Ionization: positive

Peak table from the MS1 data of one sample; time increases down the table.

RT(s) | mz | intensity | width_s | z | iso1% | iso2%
252 | 580.135 | 9.1e0 | 4 | - | - | -
254 | 158.003 | 1.4e1 | 7 | - | - | -
254 | 110.015 | 1.3e1 | 6 | - | - | -
255 | 113.963 | 5.0e1 | 17 | - | - | -
255 | 611.165 | 3.6e1 | 6 | - | - | -
255 | 610.258 | 2.2e1 | 4 | - | - | -
255 | 237.189 | 3.7e1 | 5 | - | - | -
257 | 449.095 | 2.9e1 | 4 | - | - | -
257 | 633.109 | 3.0e1 | 4 | - | - | -
257 | 945.150 | 1.6e1 | 2 | - | - | -
257 | 1190.295 | 1.5e1 | 2 | - | - | -
257 | 622.114 | 1.0e1 | 4 | - | - | -
258 | 529.034 | 4.8e1 | 3 | - | - | -
258 | 598.882 | 4.5e1 | 2 | - | - | -
258 | 599.002 | 2.3e1 | 4 | - | - | -
258 | 325.043 | 1.9e1 | 5 | - | - | -
258 | 946.152 | 1.8e1 | 3 | - | - | -
258 | 648.571 | 1.4e1 | 5 | - | - | -
258 | 695.095 | 1.0e1 | 5 | - | - | -
258 | 1245.213 | 3.5e1 | 3 | - | - | -
258 | 598.735 | 2.9e1 | 5 | - | - | -
258 | 738.067 | 1.4e1 | 2 | - | - | -
259 | 597.581 | 4.7e1 | 5 | - | - | -
259 | 593.146 | 1.4e1 | 11 | - | - | -
259 | 112.012 | 1.3e1 | 8 | - | - | -
260 | 158.000 | 1.7e1 | 5 | - | - | -
260 | 169.979 | 1.3e1 | 4 | - | - | -
262 | 115.966 | 1.0e1 | 3 | - | - | -
263 | 780.161 | 3.0e1 | 3 | - | - | -
263 | 197.078 | 3.8e1 | 2 | - | - | -
263 | 147.043 | 1.7e1 | 3 | - | - | -
264 | 811.106 | 6.2e1 | 3 | - | - | -
264 | 664.076 | 3.0e1 | 7 | - | - | -
264 | 1435.282 | 2.1e1 | 2 | - | - | -
264 | 202.080 | 9.1e0 | 4 | - | - | -
264 | 537.232 | 8.1e0 | 5 | - | - | -
265 | 842.150 | 1.8e1 | 5 | - | - | -
265 | 648.140 | 3.8e1 | 5 | - | - | -
265 | 559.049 | 2.6e1 | 4 | - | - | -
265 | 768.090 | 1.3e1 | 4 | - | - | -
266 | 819.178 | 5.9e1 | 4 | 1 | 50 | -
266 | 421.059 | 1.8e1 | 4 | - | - | -
266 | 219.098 | 3.0e1 | 3 | - | - | -
267 | 177.058 | 1.2e1 | 5 | - | - | -
267 | 110.017 | 1.1e1 | 9 | - | - | -
268 | 565.147 | 3.4e1 | 6 | - | - | -
268 | 600.251 | 1.6e1 | 4 | - | - | -
268 | 111.978 | 1.5e1 | 5 | - | - | -
268 | 115.960 | 1.1e1 | 4 | - | - | -
268 | 112.960 | 8.4e0 | 3 | - | - | -
269 | 155.032 | 1.8e1 | 3 | - | - | -
269 | 114.969 | 1.4e1 | 6 | - | - | -
270 | 113.962 | 5.4e1 | 4 | - | - | -
270 | 186.955 | 3.7e1 | 7 | - | - | -
270 | 772.197 | 1.6e1 | 3 | - | - | -
270 | 483.240 | 5.2e1 | 3 | - | - | -
270 | 737.060 | 1.8e1 | 4 | - | - | -
270 | 374.221 | 1.3e1 | 3 | - | - | -
272 | 126.961 | 1.0e1 | 5 | - | - | -
272 | 579.165 | 4.5e1 | 6 | - | - | -
273 | 566.155 | 1.1e1 | 4 | - | - | -
275 | 112.956 | 1.2e1 | 5 | - | - | -
275 | 112.018 | 1.1e1 | 13 | - | - | -
276 | 128.951 | 5.5e1 | 57 | - | - | -
276 | 156.960 | 1.0e1 | 2 | - | - | -
276 | 594.153 | 1.2e1 | 4 | - | - | -
277 | 141.958 | 4.5e1 | 24 | - | - | -
277 | 115.968 | 1.2e1 | 4 | - | - | -
277 | 581.142 | 3.3e1 | 4 | - | - | -
277 | 115.961 | 1.3e1 | 6 | - | - | -
278 | 625.174 | 3.3e1 | 4 | - | - | -
278 | 461.764 | 1.5e1 | 3 | - | - | -
278 | 356.227 | 3.9e1 | 3 | - | - | -
278 | 110.014 | 9.9e0 | 6 | - | - | -
279 | 669.159 | 4.4e1 | 2 | - | - | -
279 | 437.983 | 2.1e1 | 4 | - | - | -
280 | 543.175 | 5.1e1 | 3 | - | - | -
280 | 358.135 | 3.5e1 | 4 | - | - | -
280 | 175.072 | 1.1e1 | 4 | - | - | -
281 | 788.200 | 2.8e1 | 4 | - | - | -
281 | 147.043 | 6.7e1 | 4 | - | - | -
282 | 540.240 | 3.1e1 | 3 | - | - | -
283 | 100.506 | 1.1e1 | 14 | - | - | -
283 | 754.274 | 1.1e1 | 4 | - | - | -
284 | 157.998 | 2.0e1 | 6 | - | - | -
284 | 759.172 | 1.0e1 | 4 | - | - | -
285 | 169.974 | 1.3e1 | 5 | - | - | -
285 | 448.094 | 1.1e1 | 4 | - | - | -
286 | 655.187 | 4.4e1 | 2 | - | - | -
286 | 479.113 | 5.2e1 | 3 | - | - | -
287 | 141.960 | 3.8e1 | 13 | - | - | -
287 | 110.014 | 1.1e1 | 7 | - | - | -
287 | 626.302 | 9.1e0 | 5 | - | - | -
288 | 112.013 | 1.9e1 | 5 | - | - | -
289 | 595.158 | 5.5e1 | 7 | - | - | -
290 | 111.979 | 1.5e1 | 6 | - | - | -
291 | 678.079 | 2.6e1 | 3 | - | - | -
291 | 596.165 | 1.7e1 | 4 | - | - | -
291 | 147.043 | 3.6e1 | 4 | - | - | -
291 | 1566.348 | 2.2e1 | 3 | - | - | -
291 | 115.963 | 1.2e1 | 2 | - | - | -
291 | 765.211 | 9.1e0 | 4 | - | - | -
292 | 795.123 | 5.9e1 | 4 | - | - | -
292 | 763.175 | 5.2e1 | 4 | - | - | -
292 | 177.053 | 4.9e1 | 4 | - | - | -
292 | 679.092 | 2.2e1 | 5 | - | - | -
292 | 1595.311 | 4.5e1 | 4 | - | - | -
292 | 1571.430 | 3.3e1 | 4 | - | - | -
292 | 809.141 | 2.6e1 | 3 | - | - | -
292 | 1512.410 | 2.4e1 | 3 | - | - | -
293 | 413.562 | 1.3e1 | 4 | - | - | -
293 | 648.069 | 3.6e1 | 3 | - | - | -
293 | 827.113 | 3.6e1 | 4 | - | - | -
294 | 785.185 | 3.3e1 | 5 | - | - | -
294 | 159.959 | 1.3e1 | 10 | - | - | -
295 | 385.124 | 6.1e1 | 5 | - | - | -
295 | 115.966 | 1.2e1 | 3 | - | - | -
295 | 509.124 | 4.4e1 | 6 | - | - | -
295 | 510.117 | 1.3e1 | 4 | - | - | -
296 | 595.160 | 5.4e1 | 4 | - | - | -
296 | 141.959 | 3.8e1 | 4 | - | - | -
296 | 100.507 | 1.1e1 | 15 | - | - | -
297 | 207.063 | 5.3e1 | 3 | - | - | -
297 | 145.929 | 1.1e1 | 5 | - | - | -
298 | 567.168 | 3.8e1 | 3 | - | - | -
298 | 516.152 | 3.4e1 | 3 | - | - | -
298 | 130.006 | 8.6e0 | 5 | - | - | -
298 | 273.161 | 1.4e1 | 5 | - | - | -
299 | 112.962 | 1.3e1 | 4 | - | - | -
299 | 186.957 | 3.5e1 | 9 | - | - | -
300 | 130.967 | 5.0e1 | 4 | - | - | -
300 | 141.955 | 3.5e1 | 5 | - | - | -
300 | 169.970 | 9.1e0 | 5 | - | - | -
300 | 671.180 | 5.5e1 | 6 | - | - | -
300 | 156.962 | 1.2e1 | 7 | - | - | -
301 | 115.964 | 1.3e1 | 7 | - | - | -
301 | 207.092 | 1.8e1 | 4 | - | - | -
302 | 661.173 | 2.5e1 | 4 | - | - | -
302 | 189.090 | 2.0e1 | 3 | - | - | -
302 | 702.152 | 1.4e1 | 3 | - | - | -
302 | 693.123 | 1.2e1 | 4 | - | - | -
302 | 112.951 | 9.1e0 | 6 | - | - | -
303 | 701.165 | 2.3e1 | 3 | - | - | -
303 | 738.107 | 1.4e1 | 3 | - | - | -
303 | 569.294 | 1.3e1 | 3 | - | - | -
303 | 655.176 | 5.3e1 | 3 | - | - | -
303 | 493.128 | 1.9e1 | 5 | - | - | -
304 | 609.169 | 6.3e1 | 5 | - | - | -
304 | 545.206 | 8.1e0 | 4 | - | - | -
304 | 186.952 | 3.9e1 | 7 | - | - | -
305 | 510.118 | 9.1e0 | 3 | - | - | -
306 | 772.221 | 1.5e1 | 3 | - | - | -
306 | 599.141 | 1.2e1 | 6 | - | - | -
307 | 594.268 | 3.2e1 | 6 | - | - | -
307 | 127.041 | 1.6e1 | 3 | - | - | -
307 | 111.982 | 1.4e1 | 8 | - | - | -
307 | 595.163 | 4.6e1 | 3 | - | - | -
307 | 186.956 | 3.5e1 | 13 | - | - | -
307 | 142.964 | 8.3e0 | 5 | - | - | -
308 | 141.958 | 3.5e1 | 13 | - | - | -
308 | 117.933 | 1.0e1 | 6 | - | - | -
308 | 169.974 | 9.1e0 | 3 | - | - | -
308 | 552.249 | 2.2e1 | 4 | - | - | -
308 | 110.016 | 1.6e1 | 14 | - | - | -
309 | 102.010 | 1.1e1 | 3 | - | - | -
311 | 113.964 | 5.9e1 | 49 | - | - | -
311 | 655.172 | 2.0e1 | 7 | - | - | -
312 | 504.192 | 1.0e1 | 5 | - | - | -
313 | 520.180 | 1.1e1 | 4 | - | - | -
314 | 297.224 | 8.4e0 | 4 | - | - | -
314 | 351.069 | 1.6e1 | 2 | - | - | -
314 | 145.930 | 1.3e1 | 5 | - | - | -
316 | 159.955 | 9.8e0 | 4 | - | - | -
316 | 860.196 | 3.2e1 | 3 | - | - | -
317 | 401.150 | 1.7e1 | 4 | - | - | -
317 | 115.965 | 1.4e1 | 14 | - | - | -
318 | 1041.163 | 3.3e1 | 5 | - | - | -
318 | 633.074 | 2.7e1 | 5 | - | - | -
318 | 546.038 | 1.7e1 | 4 | - | - | -
318 | 143.962 | 9.1e0 | 4 | - | - | -
319 | 955.242 | 3.7e1 | 3 | - | - | -
319 | 830.147 | 8.3e0 | 4 | - | - | -
319 | 591.066 | 1.6e1 | 4 | - | - | -
320 | 507.110 | 2.8e1 | 4 | - | - | -
320 | 494.471 | 2.5e1 | 4 | - | - | -
320 | 112.950 | 1.1e1 | 4 | - | - | -
321 | 236.165 | 9.1e0 | 7 | - | - | -
322 | 114.967 | 1.2e1 | 7 | - | - | -
322 | 801.214 | 8.1e0 | 6 | - | - | -
323 | 520.217 | 2.0e1 | 4 | - | - | -
324 | 156.964 | 1.1e1 | 7 | - | - | -
325 | 465.208 | 8.1e0 | 6 | - | - | -
325 | 113.962 | 6.6e1 | 45 | - | - | -
325 | 111.980 | 2.2e1 | 9 | - | - | -
325 | 159.963 | 9.8e0 | 10 | - | - | -
326 | 520.227 | 2.7e1 | 6 | - | - | -
328 | 659.188 | 5.3e1 | 4 | - | - | -
328 | 130.005 | 1.0e1 | 3 | - | - | -
328 | 171.994 | 1.3e1 | 4 | - | - | -
329 | 159.959 | 1.6e1 | 6 | - | - | -
